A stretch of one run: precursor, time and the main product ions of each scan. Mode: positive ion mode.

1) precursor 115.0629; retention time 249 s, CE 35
44.0493 : 100 / 45.0526 : 70 / 45.0463 : 12 / 43.0289 : 7 / 115.0628 : 6 / 110.9650 : 2 / 104.1440 : 2 / 70.0705 : 2 / 65.0297 : 1

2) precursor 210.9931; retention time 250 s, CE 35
81.0696 : 100 / 151.1224 : 85 / 95.0852 : 66 / 82.0524 : 64 / 143.8326 : 59

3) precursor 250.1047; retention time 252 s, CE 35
114.0658 : 100 / 44.0493 : 15 / 86.0710 : 1

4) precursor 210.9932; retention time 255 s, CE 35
55.0541 : 100 / 67.0541 : 91 / 43.0177 : 78 / 81.0697 : 69 / 57.0698 : 64 / 95.0853 : 56 / 140.0483 : 47 / 59.0489 : 47 / 86.8738 : 45 / 52.9083 : 45 / 46.9949 : 43 / 97.0761 : 43

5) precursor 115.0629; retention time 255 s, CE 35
44.0493 : 100 / 45.0526 : 71 / 45.0463 : 12 / 43.0289 : 9 / 115.0627 : 8 / 92.9363 : 2 / 48.9086 : 2

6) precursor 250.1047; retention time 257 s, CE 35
114.0658 : 100 / 44.0493 : 14 / 178.2886 : 2 / 86.0710 : 1

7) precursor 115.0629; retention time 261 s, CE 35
44.0493 : 100 / 45.0526 : 76 / 45.0463 : 13 / 115.0627 : 9 / 43.0288 : 9 / 44.0259 : 3 / 99.8567 : 2 / 44.0711 : 2

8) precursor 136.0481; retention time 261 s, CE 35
48.7795 : 100 / 87.8256 : 97 / 108.3479 : 96 / 71.5164 : 94 / 48.8510 : 92 / 111.5539 : 92 / 50.9376 : 91 / 111.6019 : 90 / 83.4017 : 90 / 74.8372 : 87 / 96.8173 : 87

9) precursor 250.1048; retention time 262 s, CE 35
114.0658 : 100 / 44.0493 : 14 / 178.2882 : 1

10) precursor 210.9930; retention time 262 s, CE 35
55.0540 : 100 / 67.0541 : 87 / 43.0178 : 83 / 95.0853 : 76 / 81.0696 : 74 / 108.0973 : 51 / 81.0445 : 50 / 144.8695 : 48 / 122.9516 : 46 / 142.8259 : 45 / 61.9811 : 43 / 44.9416 : 40

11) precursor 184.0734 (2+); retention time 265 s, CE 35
184.0732 : 100 / 86.0962 : 65 / 124.9995 : 59 / 98.9839 : 16 / 178.2857 : 13 / 60.0806 : 10 / 71.0727 : 6 / 104.1066 : 4 / 59.0602 : 3 / 125.1071 : 3 / 84.0442 : 3 / 84.0803 : 3 / 125.0709 : 2 / 102.0910 : 2

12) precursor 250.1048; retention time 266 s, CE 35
114.0658 : 100 / 44.0493 : 15 / 86.0709 : 1

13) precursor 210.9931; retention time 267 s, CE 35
67.0540 : 100 / 81.0697 : 79 / 95.0852 : 75 / 43.0177 : 68 / 55.0542 : 66 / 93.0697 : 60 / 85.9452 : 44 / 198.1624 : 44 / 41.0384 : 40 / 142.1510 : 36

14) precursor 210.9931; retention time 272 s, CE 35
95.0853 : 100 / 43.0177 : 96 / 67.0539 : 78 / 81.0697 : 78 / 55.0540 : 73 / 69.0695 : 72 / 151.1225 : 59 / 79.0540 : 53 / 100.9370 : 44 / 91.0539 : 42 / 109.1005 : 39 / 87.0436 : 39 / 54.9787 : 38 / 74.0673 : 38

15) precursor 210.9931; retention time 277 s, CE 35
95.0852 : 100 / 81.0695 : 89 / 67.0540 : 75 / 55.0541 : 56 / 43.0177 : 48 / 109.1009 : 42 / 41.0384 : 38 / 179.1749 : 36 / 144.1142 : 34 / 97.0641 : 33 / 93.0697 : 33 / 74.8985 : 30 / 60.0036 : 30 / 77.9657 : 29

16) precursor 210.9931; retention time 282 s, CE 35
67.0540 : 100 / 81.0696 : 82 / 55.0540 : 79 / 95.0851 : 75 / 43.0177 : 67 / 91.0540 : 45 / 93.0694 : 38 / 69.0696 : 37 / 70.0648 : 35 / 151.1221 : 34 / 109.1006 : 33 / 44.9593 : 31 / 83.0852 : 31 / 193.1697 : 30

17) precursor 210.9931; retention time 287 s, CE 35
95.0852 : 100 / 43.0177 : 84 / 67.0540 : 84 / 81.0697 : 74 / 55.0540 : 73 / 95.0602 : 59 / 59.0602 : 46 / 116.9890 : 42 / 54.9448 : 42 / 109.1007 : 40 / 179.8351 : 38 / 204.1665 : 38 / 88.0151 : 36

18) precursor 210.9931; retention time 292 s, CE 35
67.0540 : 100 / 95.0853 : 80 / 55.0540 : 67 / 43.0177 : 65 / 81.0695 : 59 / 81.0446 : 41 / 57.0697 : 38 / 60.9461 : 37 / 93.0692 : 36 / 133.1004 : 35 / 45.0345 : 35 / 44.9826 : 33 / 41.0384 : 32 / 123.9426 : 32

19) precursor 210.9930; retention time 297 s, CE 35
95.0853 : 100 / 81.0695 : 98 / 95.0601 : 96 / 67.0541 : 87 / 81.0445 : 83 / 55.0541 : 82 / 95.9891 : 40

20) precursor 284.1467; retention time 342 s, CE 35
59.0601 : 100 / 152.0562 : 22 / 85.0281 : 4 / 226.0928 : 2

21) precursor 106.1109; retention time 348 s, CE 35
60.0805 : 100 / 106.1104 : 79 / 47.0376 : 77 / 106.1138 : 43 / 98.9733 : 36 / 47.0573 : 30

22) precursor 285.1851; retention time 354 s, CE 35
178.2887 : 100 / 50.7256 : 91 / 79.2971 : 76 / 78.4346 : 75 / 253.3898 : 74 / 113.1903 : 72 / 90.2375 : 72 / 103.8294 : 71 / 182.1793 : 71 / 81.6367 : 71 / 48.7213 : 70 / 63.6826 : 69 / 120.2597 : 65 / 50.7239 : 62

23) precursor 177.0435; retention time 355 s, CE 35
134.0960 : 100 / 44.0493 : 60 / 135.9921 : 41 / 128.0326 : 39 / 96.8759 : 37

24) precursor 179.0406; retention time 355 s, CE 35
120.0805 : 100 / 73.0281 : 93 / 107.9417 : 48 / 50.9254 : 47 / 121.8519 : 43 / 54.9167 : 40

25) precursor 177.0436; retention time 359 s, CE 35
50.7258 : 100 / 45.0333 : 74 / 105.0642 : 69 / 51.3436 : 62 / 45.6419 : 60 / 52.1143 : 59 / 147.6242 : 57 / 119.4392 : 57 / 54.7151 : 52 / 48.9557 : 51 / 158.2259 : 50 / 50.8257 : 48

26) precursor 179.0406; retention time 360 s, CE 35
120.0805 : 100 / 73.0372 : 88 / 73.0282 : 83 / 122.8785 : 71 / 54.0125 : 65 / 48.9431 : 61 / 40.0443 : 58

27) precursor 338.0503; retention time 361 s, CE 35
253.1036 : 100 / 71.0367 : 97 / 232.0379 : 88 / 55.9651 : 78

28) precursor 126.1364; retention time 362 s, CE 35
62.0885 : 100 / 81.0446 : 97 / 57.0757 : 44 / 65.8832 : 43

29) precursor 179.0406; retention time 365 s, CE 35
50.7255 : 100 / 73.0281 : 94 / 56.2211 : 68 / 71.6251 : 67 / 64.2107 : 63 / 82.8816 : 61 / 113.6049 : 60 / 42.4379 : 60 / 50.6863 : 58 / 41.3213 : 55 / 47.3362 : 54

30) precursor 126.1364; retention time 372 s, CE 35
81.0444 : 100 / 62.0885 : 96 / 69.0333 : 65 / 61.0916 : 50 / 41.0384 : 44 / 69.0443 : 40 / 47.9242 : 30

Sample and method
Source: Homo sapiens
Instrument: Thermo Orbitrap Fusion Lumos Tribrid
Study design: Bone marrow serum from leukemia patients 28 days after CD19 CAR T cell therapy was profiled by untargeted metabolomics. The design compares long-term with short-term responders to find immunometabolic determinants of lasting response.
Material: bone marrow serum
Treatment: CD19 CAR T cell therapy
Clinical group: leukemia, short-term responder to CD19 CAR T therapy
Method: HILIC positive
Time: day 28 after CAR T infusion
Dataset: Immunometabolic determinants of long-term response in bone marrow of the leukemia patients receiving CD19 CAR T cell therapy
